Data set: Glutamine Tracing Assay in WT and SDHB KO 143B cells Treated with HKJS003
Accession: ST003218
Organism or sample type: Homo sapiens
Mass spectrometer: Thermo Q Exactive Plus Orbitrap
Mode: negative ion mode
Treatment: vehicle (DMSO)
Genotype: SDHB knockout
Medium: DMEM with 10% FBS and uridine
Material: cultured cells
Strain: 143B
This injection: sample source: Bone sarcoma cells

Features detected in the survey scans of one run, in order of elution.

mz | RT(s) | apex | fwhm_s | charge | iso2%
120.069 | 482 | 5.6e4 | 7 | - | -
387.165 | 482 | 4.3e5 | 10 | 1 | -
310.126 | 482 | 3.1e5 | 6 | 1 | 6
228.064 | 482 | 7.1e4 | 9 | - | -
152.995 | 483 | 4.1e5 | 11 | - | -
119.034 | 483 | 3.6e5 | 14 | - | -
316.117 | 483 | 2.9e5 | 13 | 1 | 9
369.110 | 483 | 2.8e5 | 21 | 1 | -
359.120 | 483 | 1.8e5 | 12 | - | -
93.045 | 483 | 1.7e5 | 14 | - | -
428.215 | 483 | 1.5e5 | 11 | 1 | -
282.066 | 483 | 1.4e5 | 18 | - | -
225.061 | 483 | 1.4e5 | 16 | - | -
110.071 | 483 | 1.2e5 | 14 | - | -
282.092 | 483 | 9.3e4 | 10 | - | -
693.263 | 483 | 7.9e4 | 10 | 1 | -
300.086 | 483 | 7.9e4 | 11 | - | -
241.072 | 483 | 7.8e4 | 13 | - | -
417.188 | 483 | 6.8e4 | 20 | - | -
151.039 | 483 | 6.6e4 | 9 | - | -
418.149 | 483 | 6.2e4 | 11 | - | -
169.123 | 483 | 5.4e4 | 10 | - | -
575.199 | 484 | 7.9e4 | 10 | 1 | -
644.269 | 484 | 5.5e4 | 10 | - | -
436.159 | 485 | 3.1e5 | 11 | 1 | 4
181.026 | 485 | 2.7e5 | 13 | - | -
125.000 | 485 | 2.5e5 | 13 | - | -
319.091 | 485 | 1.7e5 | 14 | - | -
513.199 | 485 | 1.3e5 | 9 | - | -
167.011 | 485 | 1.2e5 | 11 | - | -
346.127 | 485 | 9.3e4 | 13 | - | -
305.124 | 485 | 9.1e4 | 9 | - | -
145.086 | 485 | 8.7e4 | 6 | - | -
317.112 | 485 | 8.5e4 | 10 | - | -
442.125 | 485 | 8.4e4 | 9 | - | -
172.142 | 485 | 8.3e4 | 24 | - | -
219.088 | 485 | 7.4e4 | 9 | - | -
159.102 | 485 | 7.2e4 | 18 | - | -
141.066 | 485 | 6.8e4 | 7 | - | -
234.100 | 485 | 5.5e4 | 4 | - | -
221.067 | 485 | 5.2e4 | 6 | - | -
376.138 | 485 | 6.6e4 | 13 | - | -
549.176 | 485 | 6.4e4 | 14 | - | -
230.019 | 486 | 1.7e5 | 10 | - | -
95.013 | 486 | 1.4e5 | 21 | - | -
213.016 | 486 | 1.0e5 | 9 | - | -
288.076 | 486 | 6.5e4 | 13 | - | -
295.043 | 486 | 6.1e4 | 10 | - | -
311.110 | 486 | 5.7e4 | 7 | - | -
325.126 | 488 | 3.5e5 | 10 | - | -
107.078 | 488 | 3.1e5 | 7 | - | -
403.195 | 488 | 8.4e4 | 16 | 1 | -
382.551 | 488 | 7.4e4 | 7 | - | -
227.992 | 488 | 6.6e4 | 6 | - | -
346.068 | 488 | 6.6e4 | 7 | - | -
132.045 | 489 | 4.3e5 | 6 | - | -
149.046 | 489 | 4.2e5 | 13 | - | -
99.019 | 489 | 4.1e5 | 16 | - | -
184.062 | 489 | 3.5e5 | 17 | - | -
119.024 | 489 | 3.3e5 | 10 | - | -
76.003 | 489 | 3.2e5 | 6 | - | -
146.035 | 489 | 2.9e5 | 23 | - | -
138.030 | 489 | 2.6e5 | 10 | - | -
117.019 | 489 | 2.5e5 | 6 | - | -
108.056 | 489 | 2.5e5 | 13 | - | -
194.083 | 489 | 2.4e5 | 14 | - | -
147.030 | 489 | 2.2e5 | 7 | - | -
666.280 | 489 | 1.9e5 | 7 | 1 | -
176.056 | 489 | 1.7e5 | 11 | - | -
72.992 | 489 | 1.4e5 | 20 | - | -
142.040 | 489 | 1.3e5 | 11 | - | -
155.035 | 489 | 1.2e5 | 8 | - | -
118.004 | 489 | 1.2e5 | 8 | - | -
188.093 | 489 | 1.1e5 | 10 | - | -
638.214 | 489 | 1.0e5 | 8 | 1 | -
131.070 | 489 | 1.0e5 | 43 | - | -
149.054 | 489 | 9.9e4 | 7 | - | -
217.073 | 489 | 9.4e4 | 11 | - | -
273.111 | 489 | 6.4e4 | 6 | - | -
257.116 | 489 | 5.8e4 | 10 | - | -
280.095 | 489 | 5.5e4 | 4 | - | -
571.229 | 489 | 5.4e4 | 7 | - | -
234.099 | 489 | 5.0e4 | 4 | - | -
210.078 | 490 | 3.3e5 | 23 | - | -
331.132 | 490 | 2.7e5 | 11 | - | -
304.071 | 490 | 2.5e5 | 10 | - | -
427.127 | 490 | 1.7e5 | 10 | 1 | -
211.073 | 490 | 1.6e5 | 11 | - | -
178.061 | 490 | 1.6e5 | 14 | - | -
402.165 | 490 | 1.5e5 | 7 | - | -
159.030 | 490 | 1.4e5 | 8 | - | -
100.003 | 490 | 1.3e5 | 27 | - | -
215.068 | 490 | 9.5e4 | 6 | - | -
124.000 | 490 | 8.6e4 | 6 | - | -
263.105 | 490 | 7.0e4 | 4 | - | -
333.059 | 490 | 5.8e4 | 8 | - | -
408.172 | 491 | 9.6e4 | 8 | - | -
349.047 | 491 | 7.1e4 | 14 | - | -
584.239 | 491 | 6.1e4 | 6 | - | -
81.044 | 492 | 4.2e5 | 35 | - | -
